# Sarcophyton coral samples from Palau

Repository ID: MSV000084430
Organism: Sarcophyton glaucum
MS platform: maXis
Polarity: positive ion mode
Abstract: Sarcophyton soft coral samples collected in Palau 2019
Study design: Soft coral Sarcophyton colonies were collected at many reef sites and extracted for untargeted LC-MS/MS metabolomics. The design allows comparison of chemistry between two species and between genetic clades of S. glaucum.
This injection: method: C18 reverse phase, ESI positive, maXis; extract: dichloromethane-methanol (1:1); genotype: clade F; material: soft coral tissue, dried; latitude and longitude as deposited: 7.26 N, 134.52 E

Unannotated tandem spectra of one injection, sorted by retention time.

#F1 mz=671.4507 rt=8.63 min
m=671.450 i=9999
m=612.432 i=612
m=611.429 i=1360
m=548.540 i=238
m=546.521 i=271
m=528.512 i=345
m=415.202 i=610
m=373.192 i=401
m=356.185 i=354
m=355.180 i=2040

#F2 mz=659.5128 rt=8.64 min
m=657.414 i=1307
m=536.491 i=945
m=535.489 i=3645
m=534.486 i=9999
m=517.478 i=4065
m=516.475 i=8676
m=350.297 i=934
m=296.248 i=1717
m=263.242 i=1753
m=262.240 i=7592

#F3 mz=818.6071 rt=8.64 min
m=818.608 i=7026
m=761.540 i=1507
m=760.537 i=5087
m=759.534 i=9921
m=636.542 i=958
m=635.534 i=2066
m=613.553 i=1282
m=184.055 i=9999
m=146.960 i=2306
m=86.067 i=1208

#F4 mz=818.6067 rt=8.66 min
m=818.607 i=5986
m=761.540 i=1227
m=760.537 i=4809
m=759.534 i=9940
m=636.540 i=1483
m=635.536 i=2793
m=614.559 i=820
m=613.556 i=1490
m=184.054 i=9999
m=146.960 i=2253

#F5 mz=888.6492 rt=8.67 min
m=888.651 i=9999
m=818.608 i=1837
m=759.529 i=1623
m=701.609 i=1002
m=520.504 i=1034
m=510.389 i=2646
m=483.364 i=1158
m=482.355 i=3195
m=184.055 i=3613
m=104.080 i=4018

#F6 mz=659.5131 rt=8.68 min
m=657.429 i=1672
m=536.492 i=918
m=535.490 i=3835
m=534.486 i=9999
m=517.479 i=4113
m=516.475 i=8529
m=296.247 i=1894
m=292.253 i=900
m=263.244 i=1395
m=262.239 i=7421

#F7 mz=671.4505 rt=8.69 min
m=671.450 i=9999
m=612.431 i=826
m=611.427 i=1798
m=548.539 i=687
m=530.531 i=1028
m=528.510 i=798
m=415.206 i=776
m=356.186 i=587
m=355.179 i=2031
m=308.284 i=626

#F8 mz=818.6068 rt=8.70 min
m=818.607 i=6728
m=761.541 i=959
m=760.535 i=4868
m=759.532 i=9999
m=636.543 i=1178
m=635.536 i=2842
m=614.563 i=520
m=613.558 i=1405
m=184.055 i=6274
m=146.960 i=2412

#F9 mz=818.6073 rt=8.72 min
m=818.606 i=7114
m=761.542 i=1420
m=760.536 i=5698
m=759.534 i=9999
m=636.539 i=1371
m=635.537 i=2993
m=614.558 i=624
m=613.556 i=1294
m=184.055 i=7016
m=146.960 i=3264

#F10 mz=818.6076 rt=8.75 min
m=818.609 i=6484
m=761.542 i=1525
m=760.536 i=6000
m=759.532 i=9999
m=636.543 i=1413
m=635.540 i=2780
m=613.558 i=1557
m=184.055 i=6108
m=146.960 i=2419
m=86.068 i=914

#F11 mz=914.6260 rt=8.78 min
m=912.730 i=3938
m=911.723 i=9999
m=911.628 i=1096
m=910.718 i=7529
m=554.491 i=1210
m=510.391 i=3564
m=305.971 i=4831
m=257.213 i=1172
m=184.053 i=2425
m=104.081 i=4309

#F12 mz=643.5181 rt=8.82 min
m=641.418 i=2859
m=640.515 i=1863
m=520.506 i=2739
m=519.495 i=3286
m=518.491 i=9106
m=502.495 i=2375
m=501.484 i=4389
m=500.479 i=9999
m=280.250 i=2214
m=262.239 i=6796

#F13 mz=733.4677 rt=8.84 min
m=733.468 i=9999
m=673.443 i=513
m=430.223 i=471
m=429.220 i=950
m=370.202 i=547
m=369.196 i=1725
m=361.266 i=575
m=325.265 i=327
m=321.305 i=791
m=184.055 i=4199

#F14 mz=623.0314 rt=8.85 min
m=623.032 i=9999
m=558.016 i=2491
m=541.008 i=938
m=540.004 i=7460
m=477.985 i=2744
m=475.989 i=1615
m=455.983 i=1388
m=415.964 i=930
m=413.972 i=797
m=393.964 i=1743

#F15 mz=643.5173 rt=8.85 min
m=641.415 i=2170
m=520.505 i=1798
m=519.494 i=3728
m=518.490 i=9999
m=502.494 i=1944
m=501.483 i=4223
m=500.479 i=9179
m=341.198 i=1848
m=280.252 i=2868
m=262.240 i=6811

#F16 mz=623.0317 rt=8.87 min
m=623.032 i=9999
m=558.014 i=2693
m=541.005 i=1068
m=540.003 i=8804
m=477.985 i=3184
m=475.988 i=2007
m=455.983 i=1414
m=415.965 i=1162
m=413.971 i=1209
m=393.964 i=2117

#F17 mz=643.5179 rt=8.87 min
m=641.419 i=1141
m=520.506 i=2002
m=519.494 i=3798
m=518.491 i=9975
m=502.493 i=1326
m=501.483 i=3569
m=500.479 i=9999
m=339.185 i=1305
m=280.251 i=2462
m=262.240 i=7250

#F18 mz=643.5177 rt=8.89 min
m=520.500 i=892
m=519.493 i=3435
m=518.490 i=9999
m=502.489 i=975
m=501.482 i=3476
m=500.480 i=8808
m=281.255 i=535
m=280.251 i=2396
m=263.242 i=1352
m=262.240 i=6332

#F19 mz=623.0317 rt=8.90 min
m=623.032 i=9999
m=558.015 i=2688
m=540.004 i=9042
m=477.987 i=3108
m=475.991 i=1855
m=455.981 i=1611
m=415.966 i=1267
m=413.971 i=1149
m=393.964 i=1561
m=331.945 i=830

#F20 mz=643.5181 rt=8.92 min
m=520.498 i=763
m=519.494 i=3955
m=518.490 i=9999
m=502.487 i=713
m=501.483 i=3733
m=500.480 i=9848
m=281.255 i=529
m=280.251 i=2387
m=263.243 i=1365
m=262.240 i=6645

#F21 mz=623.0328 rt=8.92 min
m=623.032 i=9999
m=558.013 i=2309
m=541.008 i=1176
m=540.004 i=8006
m=477.984 i=2985
m=475.989 i=1812
m=455.984 i=1394
m=415.966 i=985
m=413.970 i=1120
m=393.963 i=1811

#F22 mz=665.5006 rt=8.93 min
m=665.500 i=9999
m=559.487 i=4472
m=558.485 i=9223
m=541.477 i=3957
m=540.473 i=8905
m=538.519 i=2483
m=357.100 i=1521
m=329.104 i=1356
m=147.992 i=9608
m=129.980 i=1295

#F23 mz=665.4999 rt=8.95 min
m=665.501 i=9999
m=559.488 i=3161
m=558.483 i=9730
m=541.475 i=3286
m=540.473 i=8485
m=539.522 i=715
m=538.516 i=2162
m=300.277 i=660
m=147.992 i=8339
m=129.978 i=1455

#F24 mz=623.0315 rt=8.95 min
m=623.031 i=9999
m=558.015 i=2966
m=540.003 i=7936
m=477.985 i=3183
m=475.989 i=1517
m=455.981 i=1471
m=415.967 i=1038
m=393.964 i=1966
m=331.944 i=1027
m=262.239 i=1426

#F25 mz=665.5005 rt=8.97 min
m=665.500 i=9042
m=560.491 i=807
m=559.486 i=3733
m=558.485 i=8656
m=541.476 i=3112
m=540.473 i=8647
m=539.520 i=843
m=538.518 i=2037
m=147.991 i=9999
m=129.980 i=1742

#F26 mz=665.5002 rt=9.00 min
m=665.500 i=9999
m=560.490 i=725
m=559.487 i=3464
m=558.483 i=8983
m=541.476 i=3381
m=540.472 i=7529
m=539.520 i=736
m=538.517 i=2507
m=147.992 i=9296
m=129.979 i=1665

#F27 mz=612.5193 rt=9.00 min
m=612.519 i=9999
m=610.504 i=2661
m=298.200 i=539
m=297.195 i=2336
m=295.179 i=1009
m=257.233 i=489
m=195.157 i=636
m=177.144 i=566
m=144.079 i=432
m=84.999 i=1568

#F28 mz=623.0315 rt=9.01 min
m=623.031 i=9999
m=558.016 i=2476
m=540.004 i=7799
m=477.985 i=3102
m=475.990 i=1851
m=455.983 i=1361
m=415.967 i=1241
m=413.970 i=988
m=393.964 i=1621
m=262.239 i=1279

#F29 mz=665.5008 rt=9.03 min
m=665.499 i=9765
m=559.487 i=3432
m=558.484 i=9999
m=542.479 i=772
m=541.475 i=3691
m=540.473 i=9276
m=539.520 i=1028
m=538.518 i=2890
m=147.992 i=8715
m=129.979 i=1625

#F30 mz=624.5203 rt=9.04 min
m=624.520 i=1217
m=622.029 i=9999
m=558.015 i=369
m=540.004 i=1166
m=477.986 i=442

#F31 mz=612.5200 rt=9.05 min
m=612.519 i=9999
m=610.503 i=1122
m=298.200 i=469
m=297.195 i=2384
m=257.234 i=511
m=239.222 i=384
m=195.157 i=689
m=177.145 i=656
m=144.079 i=417
m=84.999 i=2206

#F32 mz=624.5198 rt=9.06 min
m=624.520 i=1263
m=622.029 i=9999
m=558.016 i=328
m=540.004 i=1229
m=477.986 i=395

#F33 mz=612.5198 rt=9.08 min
m=612.520 i=9999
m=610.506 i=905
m=298.199 i=498
m=297.195 i=2556
m=257.232 i=438
m=239.222 i=370
m=195.157 i=879
m=177.144 i=578
m=144.080 i=415
m=84.999 i=1835

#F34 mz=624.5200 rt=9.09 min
m=624.519 i=1189
m=622.029 i=9999
m=558.015 i=375
m=540.004 i=1221
m=477.985 i=453

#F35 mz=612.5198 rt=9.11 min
m=612.519 i=9999
m=610.504 i=725
m=609.427 i=418
m=297.195 i=2389
m=257.235 i=476
m=239.222 i=476
m=195.157 i=875
m=177.144 i=650
m=144.080 i=507
m=85.000 i=2053

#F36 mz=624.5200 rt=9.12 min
m=624.520 i=1368
m=622.029 i=9999
m=558.015 i=366
m=540.004 i=1185
m=477.986 i=505

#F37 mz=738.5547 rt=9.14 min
m=558.484 i=3813
m=540.474 i=3257
m=522.462 i=3156
m=376.313 i=3750
m=280.252 i=5961
m=278.237 i=2766
m=261.225 i=2822
m=260.224 i=9999
m=243.197 i=3942
m=184.055 i=8705

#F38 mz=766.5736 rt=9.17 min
m=766.574 i=1160
m=708.503 i=904
m=707.501 i=1904
m=626.522 i=663
m=625.523 i=1144
m=361.264 i=1014
m=322.309 i=698
m=321.305 i=2788
m=184.054 i=9999
m=146.959 i=828

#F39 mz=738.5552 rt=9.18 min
m=735.496 i=847
m=679.465 i=832
m=614.559 i=915
m=613.554 i=832
m=435.278 i=815
m=434.272 i=2340
m=361.266 i=3789
m=285.207 i=3210
m=184.054 i=9999
m=182.039 i=1179

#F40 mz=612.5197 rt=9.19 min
m=612.519 i=9999
m=610.505 i=306
m=298.198 i=510
m=297.195 i=2445
m=257.234 i=363
m=239.223 i=482
m=195.156 i=686
m=177.144 i=637
m=144.079 i=388
m=84.999 i=2049

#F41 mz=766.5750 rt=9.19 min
m=766.574 i=1621
m=709.512 i=716
m=708.506 i=1225
m=707.499 i=2311
m=625.520 i=992
m=361.267 i=985
m=322.308 i=689
m=321.305 i=2942
m=184.055 i=9999
m=146.959 i=1179

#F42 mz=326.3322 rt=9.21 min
m=326.332 i=9999
m=284.324 i=377
m=282.301 i=565
m=237.094 i=259
m=233.888 i=267
m=228.883 i=291
m=220.854 i=291
m=121.081 i=259
m=115.938 i=263
m=107.059 i=377

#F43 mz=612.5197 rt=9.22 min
m=612.519 i=9999
m=609.426 i=324
m=298.198 i=507
m=297.195 i=2766
m=257.234 i=348
m=239.222 i=447
m=195.157 i=794
m=177.144 i=672
m=144.080 i=397
m=84.999 i=1836

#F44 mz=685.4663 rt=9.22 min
m=685.466 i=9999
m=626.445 i=200
m=625.445 i=511
m=430.222 i=206
m=429.219 i=895
m=387.208 i=236
m=370.200 i=411
m=369.196 i=1645
m=297.174 i=121
m=213.111 i=128

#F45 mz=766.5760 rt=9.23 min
m=766.574 i=1363
m=709.514 i=922
m=708.504 i=1200
m=707.500 i=2527
m=625.518 i=896
m=583.506 i=863
m=361.266 i=1415
m=322.309 i=968
m=321.306 i=2934
m=184.055 i=9999

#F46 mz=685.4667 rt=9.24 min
m=685.466 i=9999
m=626.449 i=260
m=625.444 i=557
m=430.224 i=269
m=429.219 i=915
m=387.208 i=240
m=370.199 i=503
m=369.196 i=2066
m=329.202 i=144
m=213.111 i=123

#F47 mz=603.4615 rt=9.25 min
m=329.201 i=9999
m=311.191 i=4477
m=297.174 i=9433
m=279.161 i=8339
m=253.144 i=3347
m=213.111 i=7939
m=197.078 i=7665
m=195.099 i=5209
m=171.097 i=2998
m=169.082 i=4316

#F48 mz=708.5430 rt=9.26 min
m=708.533 i=2763
m=530.490 i=1688
m=347.213 i=1665
m=329.200 i=6069
m=297.175 i=4926
m=279.165 i=1736
m=276.255 i=9999
m=272.246 i=2070
m=213.111 i=2685
m=197.079 i=1736

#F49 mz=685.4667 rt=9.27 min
m=685.466 i=9999
m=626.447 i=260
m=625.444 i=631
m=430.223 i=226
m=429.219 i=1034
m=387.207 i=273
m=370.199 i=594
m=369.196 i=2163
m=329.202 i=178
m=297.173 i=119

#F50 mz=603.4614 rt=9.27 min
m=601.447 i=3364
m=329.201 i=9999
m=311.191 i=3139
m=297.174 i=7646
m=279.162 i=7367
m=253.145 i=3803
m=213.110 i=9662
m=197.078 i=9745
m=195.099 i=5019
m=169.081 i=3071

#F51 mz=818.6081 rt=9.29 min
m=818.608 i=7895
m=816.598 i=1396
m=761.540 i=1119
m=760.535 i=5580
m=759.533 i=9999
m=636.543 i=1345
m=635.537 i=2986
m=613.553 i=1535
m=184.055 i=7641
m=146.959 i=2890

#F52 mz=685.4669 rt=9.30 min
m=685.466 i=9999
m=626.449 i=238
m=625.444 i=603
m=430.220 i=269
m=429.219 i=964
m=387.206 i=229
m=370.199 i=575
m=369.196 i=1941
m=329.202 i=150
m=213.110 i=102

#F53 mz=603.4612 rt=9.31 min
m=601.440 i=6352
m=600.470 i=3532
m=545.382 i=5864
m=493.273 i=7197
m=329.202 i=4995
m=297.174 i=5082
m=279.162 i=2949
m=225.060 i=9999
m=213.110 i=4721
m=197.077 i=4213

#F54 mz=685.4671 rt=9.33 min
m=685.466 i=9999
m=683.505 i=212
m=682.592 i=206
m=628.456 i=242
m=626.448 i=201
m=625.447 i=500
m=430.222 i=444
m=429.219 i=1715
m=370.197 i=199
m=369.197 i=1404

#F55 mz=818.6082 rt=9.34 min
m=818.605 i=7748
m=816.594 i=1272
m=761.538 i=1207
m=760.535 i=5873
m=759.534 i=9999
m=636.541 i=1838
m=635.538 i=3479
m=613.557 i=1099
m=184.055 i=7406
m=146.960 i=3413

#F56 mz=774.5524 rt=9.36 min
m=774.552 i=9999
m=772.627 i=250
m=612.494 i=170
m=346.263 i=184
m=185.058 i=263
m=184.055 i=4480

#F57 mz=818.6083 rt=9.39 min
m=818.607 i=6962
m=816.600 i=1175
m=761.546 i=852
m=760.538 i=4689
m=759.533 i=9999
m=636.543 i=1529
m=635.539 i=2888
m=613.553 i=1318
m=184.055 i=9789
m=146.959 i=3152

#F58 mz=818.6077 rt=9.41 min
m=818.607 i=6791
m=816.606 i=1318
m=761.540 i=1072
m=760.536 i=4440
m=759.533 i=8212
m=636.542 i=1163
m=635.540 i=2951
m=613.552 i=1045
m=184.054 i=9999
m=146.960 i=2863

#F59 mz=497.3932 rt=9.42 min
m=497.393 i=9999
m=495.284 i=63
m=494.558 i=124
m=365.160 i=112
m=325.205 i=65
m=267.107 i=88
m=253.029 i=97

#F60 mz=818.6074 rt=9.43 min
m=818.607 i=5234
m=816.605 i=1031
m=761.540 i=1167
m=760.537 i=3703
m=759.533 i=7099
m=636.542 i=1198
m=635.540 i=2451
m=613.556 i=1225
m=184.055 i=9999
m=146.960 i=2430

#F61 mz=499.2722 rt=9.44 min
m=499.273 i=9999
m=497.394 i=8529
m=209.061 i=397
m=153.033 i=277

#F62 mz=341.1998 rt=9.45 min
m=341.198 i=9999
m=339.178 i=1658
m=285.211 i=754
m=227.161 i=628
m=175.089 i=754
m=175.016 i=762
m=145.078 i=762
m=135.056 i=796
m=93.040 i=595
m=91.025 i=796

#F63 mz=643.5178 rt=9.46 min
m=640.446 i=1282
m=520.502 i=2130
m=519.494 i=3942
m=518.491 i=9926
m=502.491 i=1488
m=501.483 i=4321
m=500.479 i=9999
m=280.252 i=2934
m=263.243 i=1628
m=262.240 i=7221

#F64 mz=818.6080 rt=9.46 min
m=818.608 i=4858
m=816.605 i=1116
m=761.540 i=930
m=760.534 i=3293
m=759.534 i=7421
m=636.542 i=967
m=635.538 i=1867
m=613.556 i=1063
m=184.055 i=9999
m=146.960 i=2241

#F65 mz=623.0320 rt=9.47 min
m=623.032 i=9999
m=558.012 i=2319
m=541.006 i=864
m=540.004 i=7723
m=477.985 i=3031
m=475.991 i=1871
m=455.982 i=1575
m=415.967 i=889
m=413.972 i=1012
m=393.962 i=1640

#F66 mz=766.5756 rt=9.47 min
m=766.575 i=3781
m=709.513 i=1286
m=708.505 i=2529
m=707.500 i=4460
m=561.530 i=864
m=361.267 i=1003
m=322.309 i=1239
m=321.305 i=3149
m=184.054 i=9999
m=146.959 i=1985

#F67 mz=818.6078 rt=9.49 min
m=818.607 i=6298
m=816.600 i=966
m=761.540 i=1238
m=760.538 i=4260
m=759.534 i=9027
m=636.542 i=1124
m=635.539 i=2585
m=613.553 i=1332
m=184.055 i=9999
m=146.960 i=2251

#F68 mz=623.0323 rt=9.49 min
m=623.032 i=9999
m=558.014 i=2786
m=541.006 i=912
m=540.003 i=8105
m=477.985 i=2659
m=475.988 i=1870
m=455.983 i=1417
m=415.965 i=1073
m=413.970 i=1200
m=393.964 i=1492

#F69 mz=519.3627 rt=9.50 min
m=519.364 i=5170
m=517.383 i=9999
m=500.477 i=649
m=407.231 i=1140
m=280.251 i=485
m=237.133 i=875

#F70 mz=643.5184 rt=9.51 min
m=583.432 i=2292
m=520.504 i=2329
m=519.494 i=4121
m=518.490 i=9257
m=502.494 i=2427
m=501.483 i=4050
m=500.480 i=9999
m=355.216 i=2646
m=280.252 i=3059
m=262.240 i=7958

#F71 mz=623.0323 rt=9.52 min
m=623.032 i=9999
m=558.016 i=2649
m=541.006 i=797
m=540.003 i=7314
m=477.984 i=2666
m=475.990 i=1615
m=455.982 i=1163
m=415.967 i=1116
m=393.965 i=1571
m=331.944 i=961

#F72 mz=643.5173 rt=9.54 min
m=520.502 i=2627
m=519.494 i=4089
m=518.490 i=9355
m=502.491 i=1892
m=501.482 i=3969
m=500.479 i=9999
m=280.252 i=3364
m=264.256 i=1195
m=263.242 i=1467
m=262.239 i=8412

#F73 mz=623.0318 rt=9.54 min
m=623.031 i=9999
m=558.016 i=2355
m=540.003 i=8566
m=477.987 i=2607
m=475.988 i=1335
m=455.982 i=1611
m=415.965 i=902
m=413.971 i=955
m=393.964 i=1405
m=331.944 i=869

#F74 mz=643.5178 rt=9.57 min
m=520.505 i=2215
m=519.495 i=3908
m=518.491 i=9999
m=502.493 i=1915
m=501.483 i=3540
m=500.480 i=9643
m=280.252 i=3271
m=264.256 i=1323
m=263.243 i=1337
m=262.239 i=6596

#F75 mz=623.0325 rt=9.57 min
m=623.032 i=9999
m=558.014 i=2369
m=541.008 i=903
m=540.004 i=7036
m=477.986 i=2651
m=475.989 i=1609
m=455.984 i=1296
m=415.968 i=1383
m=413.971 i=923
m=393.964 i=1923

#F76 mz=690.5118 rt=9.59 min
m=690.512 i=9999
m=688.481 i=305
m=687.481 i=546
m=628.518 i=300
m=627.517 i=1351
m=626.512 i=3083
m=439.297 i=926
m=438.296 i=3462
m=375.300 i=410
m=374.295 i=1549

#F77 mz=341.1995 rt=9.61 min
m=341.198 i=9999
m=339.184 i=1542
m=339.133 i=763
m=285.203 i=779
m=175.092 i=827
m=173.110 i=747
m=159.061 i=707
m=135.092 i=851
m=119.066 i=739
m=107.060 i=715

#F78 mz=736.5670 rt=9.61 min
m=733.481 i=1138
m=432.319 i=1131
m=376.289 i=2583
m=362.269 i=2561
m=361.265 i=9999
m=307.287 i=1268
m=269.214 i=1326
m=203.161 i=1028
m=184.055 i=3808
m=182.038 i=2617

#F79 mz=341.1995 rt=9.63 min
m=341.199 i=9999
m=339.184 i=3061
m=177.144 i=526
m=175.094 i=486
m=173.112 i=779
m=171.138 i=493
m=149.075 i=679
m=147.097 i=712
m=121.079 i=526
m=93.041 i=612

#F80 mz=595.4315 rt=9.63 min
m=595.433 i=9999
m=593.416 i=3776
m=592.671 i=886
m=497.276 i=503
m=341.200 i=1802
m=340.187 i=1387
m=339.184 i=7192
m=338.173 i=685
m=337.168 i=3640
m=323.188 i=947

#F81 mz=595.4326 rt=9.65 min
m=595.432 i=9999
m=593.674 i=262
m=593.417 i=3349
m=592.678 i=469
m=341.199 i=1479
m=340.189 i=1171
m=339.184 i=4760
m=338.171 i=857
m=337.168 i=4978
m=323.190 i=441

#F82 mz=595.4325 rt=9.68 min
m=595.433 i=9999
m=593.417 i=1440
m=592.678 i=175
m=341.199 i=585
m=340.188 i=1128
m=339.184 i=3806
m=338.170 i=464
m=337.168 i=2196
m=273.134 i=118

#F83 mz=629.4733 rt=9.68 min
m=629.473 i=9999
m=627.453 i=5620
m=626.532 i=760
m=569.452 i=679
m=567.436 i=1438
m=374.231 i=911
m=373.228 i=3369
m=372.217 i=685
m=371.212 i=1963
m=341.202 i=704

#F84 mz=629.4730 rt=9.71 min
m=629.471 i=6659
m=627.457 i=9999
m=626.535 i=980
m=626.442 i=662
m=568.441 i=1957
m=567.436 i=4902
m=374.229 i=669
m=373.228 i=1847
m=372.215 i=1760
m=371.212 i=6904

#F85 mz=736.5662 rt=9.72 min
m=734.510 i=1097
m=432.318 i=1388
m=376.290 i=2939
m=362.270 i=2148
m=361.266 i=9999
m=307.289 i=1318
m=184.054 i=5595
m=182.039 i=3271
m=135.093 i=1118
m=119.059 i=972

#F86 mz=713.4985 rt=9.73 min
m=713.497 i=9999
m=654.479 i=228
m=653.475 i=468
m=430.222 i=252
m=429.221 i=923
m=387.207 i=326
m=370.199 i=406
m=369.196 i=1791
m=213.111 i=177
m=184.055 i=586

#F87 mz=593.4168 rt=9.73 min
m=593.417 i=5429
m=591.437 i=382
m=577.424 i=358
m=341.198 i=1161
m=339.181 i=1410
m=338.172 i=2546
m=337.169 i=9999
m=323.188 i=590

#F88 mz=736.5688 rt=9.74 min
m=734.506 i=1266
m=733.483 i=1523
m=432.318 i=1592
m=376.290 i=2507
m=362.267 i=3144
m=361.265 i=9999
m=307.288 i=942
m=203.162 i=1035
m=184.054 i=3506
m=182.039 i=2912

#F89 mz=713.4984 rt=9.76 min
m=713.499 i=9999
m=711.540 i=188
m=654.481 i=218
m=653.475 i=498
m=430.221 i=290
m=429.218 i=1111
m=387.208 i=232
m=370.200 i=410
m=369.196 i=1839
m=297.174 i=171

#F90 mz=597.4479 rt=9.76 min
m=597.447 i=9999
m=595.432 i=4624
m=594.418 i=240
m=343.214 i=748
m=342.202 i=804
m=341.199 i=3315
m=340.186 i=479
m=339.184 i=1816
m=338.171 i=231
m=323.187 i=198

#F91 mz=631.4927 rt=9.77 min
m=629.472 i=9999
m=628.456 i=1535
m=374.229 i=1111
m=373.229 i=4487
m=329.203 i=643
m=297.173 i=859
m=279.162 i=547
m=213.112 i=570
m=197.079 i=594
m=195.098 i=522

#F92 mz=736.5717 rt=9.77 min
m=734.525 i=2373
m=733.484 i=2129
m=432.317 i=1788
m=376.290 i=1882
m=362.267 i=4340
m=361.266 i=9999
m=307.287 i=1337
m=203.163 i=2008
m=184.054 i=3408
m=182.038 i=3691

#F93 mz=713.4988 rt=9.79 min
m=713.497 i=9999
m=711.542 i=2140
m=654.480 i=262
m=653.476 i=538
m=651.500 i=254
m=429.217 i=878
m=387.208 i=319
m=370.200 i=246
m=369.195 i=1711
m=184.054 i=462

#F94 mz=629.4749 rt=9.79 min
m=629.475 i=9999
m=627.536 i=414
m=627.452 i=5097
m=626.535 i=801
m=626.441 i=683
m=374.231 i=1722
m=373.228 i=7817
m=372.218 i=514
m=371.211 i=2378
m=341.200 i=1229

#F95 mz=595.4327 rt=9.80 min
m=595.433 i=9999
m=593.418 i=1621
m=577.423 i=500
m=343.216 i=2202
m=342.204 i=478
m=341.200 i=2071
m=340.188 i=1865
m=339.184 i=7939
m=337.168 i=1356
m=323.189 i=551

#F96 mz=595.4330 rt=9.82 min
m=595.433 i=9003
m=593.418 i=1698
m=577.421 i=495
m=343.216 i=1278
m=342.202 i=543
m=341.200 i=2729
m=340.187 i=2325
m=339.184 i=9999
m=337.169 i=1742
m=323.188 i=703

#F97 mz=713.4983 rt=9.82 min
m=713.498 i=9999
m=711.541 i=9413
m=710.635 i=501
m=653.479 i=348
m=429.219 i=1155
m=370.194 i=328
m=369.196 i=1562
m=184.056 i=917

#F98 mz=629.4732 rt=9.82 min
m=629.471 i=4648
m=627.537 i=887
m=627.458 i=9999
m=626.535 i=1102
m=626.438 i=1457
m=567.438 i=380
m=373.226 i=1262
m=372.215 i=871
m=371.213 i=4809
m=369.196 i=392

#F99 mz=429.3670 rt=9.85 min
m=429.365 i=1337
m=219.122 i=861
m=205.106 i=1875
m=191.088 i=1481
m=177.072 i=1647
m=167.050 i=916
m=166.073 i=1115
m=165.071 i=9999
m=163.091 i=1284
m=149.073 i=1025

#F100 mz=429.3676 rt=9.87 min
m=429.367 i=1321
m=219.123 i=1248
m=205.105 i=1369
m=191.088 i=1878
m=177.072 i=2469
m=175.092 i=1034
m=166.074 i=1400
m=165.071 i=9999
m=163.090 i=1587
m=149.074 i=1705

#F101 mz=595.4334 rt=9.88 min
m=595.434 i=9999
m=593.422 i=2910
m=592.678 i=1562
m=592.440 i=1201
m=343.218 i=1142
m=341.198 i=3203
m=340.189 i=1273
m=339.183 i=5366
m=337.166 i=1406
m=323.189 i=1280

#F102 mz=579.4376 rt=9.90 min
m=579.437 i=9999
m=577.422 i=2457
m=577.364 i=177
m=327.216 i=288
m=326.207 i=159
m=325.204 i=742
m=324.191 i=525
m=323.188 i=3332
m=321.174 i=280
m=159.096 i=166

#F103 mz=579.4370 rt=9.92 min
m=579.437 i=9999
m=577.421 i=4179
m=325.199 i=995
m=324.192 i=1594
m=323.189 i=7416
m=321.174 i=307
m=227.126 i=377

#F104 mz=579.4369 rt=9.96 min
m=579.437 i=9999
m=577.420 i=1747
m=576.412 i=76
m=325.203 i=188
m=324.194 i=223
m=323.189 i=1028
m=321.171 i=121
m=284.191 i=81
m=161.036 i=63
m=109.075 i=112

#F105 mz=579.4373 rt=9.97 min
m=579.436 i=9999
m=577.421 i=2112
m=327.220 i=86
m=325.206 i=173
m=324.193 i=234
m=323.188 i=995
m=321.170 i=250
m=177.069 i=83
m=161.037 i=95
m=159.094 i=69

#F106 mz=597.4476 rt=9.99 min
m=597.448 i=7953
m=595.434 i=9999
m=594.449 i=366
m=475.374 i=1167
m=343.215 i=1160
m=341.201 i=1787
m=339.182 i=1066

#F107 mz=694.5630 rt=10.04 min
m=692.521 i=9999
m=691.514 i=9193
m=628.531 i=1852
m=612.496 i=1239
m=438.295 i=1782
m=400.314 i=571
m=336.316 i=845
m=315.219 i=1354
m=289.203 i=1205
m=283.195 i=1025

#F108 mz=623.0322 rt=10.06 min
m=623.031 i=9999
m=558.017 i=2979
m=540.004 i=8830
m=477.986 i=2969
m=475.990 i=1585
m=455.982 i=1264
m=415.964 i=1063
m=413.972 i=995
m=393.963 i=1963
m=331.944 i=1013

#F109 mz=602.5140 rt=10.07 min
m=600.466 i=6948
m=599.463 i=9999
m=475.374 i=1070
m=345.228 i=1274
m=343.211 i=2374
m=299.194 i=754
m=265.181 i=1190
m=159.097 i=1142
m=151.092 i=724
m=81.039 i=789

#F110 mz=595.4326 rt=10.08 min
m=595.433 i=9999
m=593.418 i=76
m=592.672 i=78
m=592.438 i=53
m=341.198 i=136
m=340.190 i=87
m=339.184 i=392

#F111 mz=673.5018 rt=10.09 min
m=673.502 i=5449
m=671.485 i=3076
m=615.488 i=1127
m=614.482 i=4384
m=613.479 i=9999
m=612.464 i=1623
m=611.465 i=3571
m=358.235 i=2058
m=357.232 i=9408
m=355.217 i=3130

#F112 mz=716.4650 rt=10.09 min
m=716.465 i=9999
m=713.543 i=176
m=463.222 i=145
m=462.219 i=400
m=461.219 i=430
m=460.217 i=1639
m=416.311 i=163
m=352.314 i=173
m=325.264 i=273
m=184.054 i=562

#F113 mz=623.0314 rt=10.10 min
m=623.031 i=9999
m=558.012 i=2364
m=541.005 i=1005
m=540.004 i=7084
m=477.985 i=2502
m=475.989 i=1486
m=455.983 i=1080
m=415.966 i=745
m=413.971 i=1080
m=393.964 i=1817

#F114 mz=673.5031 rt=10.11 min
m=673.502 i=4245
m=671.487 i=949
m=615.487 i=787
m=614.484 i=4443
m=613.480 i=9999
m=611.464 i=917
m=358.234 i=2350
m=357.232 i=8822
m=355.215 i=777
m=317.238 i=1106

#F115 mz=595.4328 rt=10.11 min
m=595.433 i=9999
m=593.688 i=129
m=593.453 i=258
m=592.676 i=220
m=342.208 i=70
m=341.200 i=268
m=340.188 i=82
m=339.185 i=406
m=318.245 i=56
m=317.238 i=78

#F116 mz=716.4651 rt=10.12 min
m=716.464 i=9999
m=713.548 i=324
m=497.278 i=595
m=463.217 i=241
m=462.218 i=749
m=461.223 i=618
m=460.219 i=2009
m=424.240 i=267
m=325.265 i=402
m=184.055 i=490

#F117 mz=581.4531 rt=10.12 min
m=581.453 i=8656
m=579.440 i=9999
m=578.445 i=8983
m=326.207 i=1224
m=325.204 i=5444
m=323.188 i=1256
m=296.178 i=515
m=173.113 i=456
m=159.096 i=539
m=107.059 i=920

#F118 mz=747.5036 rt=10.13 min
m=747.504 i=7284
m=745.547 i=2281
m=744.539 i=3288
m=688.485 i=557
m=687.482 i=1113
m=269.089 i=1830
m=251.078 i=1970
m=233.067 i=513
m=185.058 i=707
m=184.055 i=9999
